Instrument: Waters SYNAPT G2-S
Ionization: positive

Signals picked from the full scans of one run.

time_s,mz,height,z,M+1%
103,252.135,1.5e3,-,-
103,344.134,1.4e3,-,-
103,126.022,9.9e2,-,-
103,317.207,9.6e2,-,-
104,116.071,9.2e3,-,-
104,223.096,5.9e3,-,-
104,133.086,5.2e3,-,-
104,181.086,4.3e3,-,-
104,159.029,4.1e3,-,-
104,283.129,4.0e3,-,-
104,241.106,4.0e3,-,-
104,258.134,3.7e3,-,-
104,295.129,3.7e3,-,-
104,208.061,3.1e3,-,-
104,212.128,2.9e3,-,-
104,177.112,2.6e3,-,-
104,167.070,2.3e3,-,-
104,449.107,2.2e3,-,-
104,183.101,1.6e3,-,-
104,326.171,9.8e2,-,-
104,133.065,7.8e2,-,-
104,312.156,7.4e2,-,-
105,273.075,6.1e3,1,22
105,239.052,5.7e3,-,-
105,259.075,5.6e3,-,-
105,272.094,5.0e3,-,-
105,120.081,4.8e3,-,-
105,234.113,4.4e3,-,-
105,164.036,2.9e3,-,-
105,317.121,1.7e3,-,-
105,360.200,1.6e3,-,-
105,245.129,1.5e3,-,-
105,254.149,1.0e3,-,-
105,139.076,9.1e2,-,-
106,107.049,4.4e3,-,-
106,146.060,4.0e3,-,-
106,225.123,4.0e3,-,-
106,202.107,3.3e3,-,-
106,274.111,3.1e3,-,-
106,216.123,2.7e3,-,-
106,296.160,2.3e3,-,-
106,149.060,2.2e3,-,-
106,161.062,1.7e3,-,-
106,189.053,1.5e3,-,-
106,234.078,1.1e3,-,-
106,127.076,1.1e3,-,-
106,131.051,7.1e2,-,-
106,301.124,6.8e2,-,-
106,205.086,5.9e2,-,-
107,241.086,9.5e3,1,17
107,332.134,9.2e3,-,-
107,137.060,8.0e3,-,-
107,310.165,7.3e3,-,-
107,153.055,6.4e3,-,-
107,250.110,5.9e3,-,-
107,283.165,5.7e3,-,-
107,156.102,5.0e3,-,-
107,186.058,4.3e3,-,-
107,211.144,3.3e3,-,-
107,131.086,2.8e3,-,-
107,445.263,2.8e3,-,-
107,125.096,2.3e3,-,-
107,222.076,2.2e3,-,-
107,154.062,2.2e3,-,-
107,237.160,2.1e3,-,-
107,128.107,2.0e3,-,-
107,462.291,1.9e3,-,-
107,200.128,1.8e3,-,-
107,278.105,1.8e3,-,-
107,125.060,1.7e3,-,-
107,255.133,1.7e3,-,-
107,171.102,1.7e3,-,-
107,170.059,1.2e3,-,-
107,302.196,1.1e3,-,-
107,322.129,6.1e2,-,-
108,254.102,6.5e3,-,-
108,251.138,6.4e3,-,-
108,221.129,4.0e3,-,-
108,180.102,4.0e3,-,-
108,283.128,4.0e3,-,-
108,178.086,3.7e3,-,-
108,359.133,2.8e3,-,-
108,205.097,2.6e3,-,-
108,174.022,1.8e3,-,-
108,211.096,1.5e3,-,-
108,164.107,1.5e3,-,-
108,141.091,1.5e3,-,-
108,228.122,1.4e3,-,-
108,203.118,9.3e2,-,-
108,347.160,8.7e2,-,-
108,223.133,8.3e2,-,-
108,387.125,5.2e2,-,-
109,134.060,9.5e3,-,-
109,191.107,8.6e3,-,-
109,192.103,4.9e3,-,-
109,427.134,2.9e3,-,-
109,178.050,2.8e3,-,-
109,167.106,2.6e3,-,-
109,406.206,2.6e3,-,-
109,121.065,2.6e3,-,-
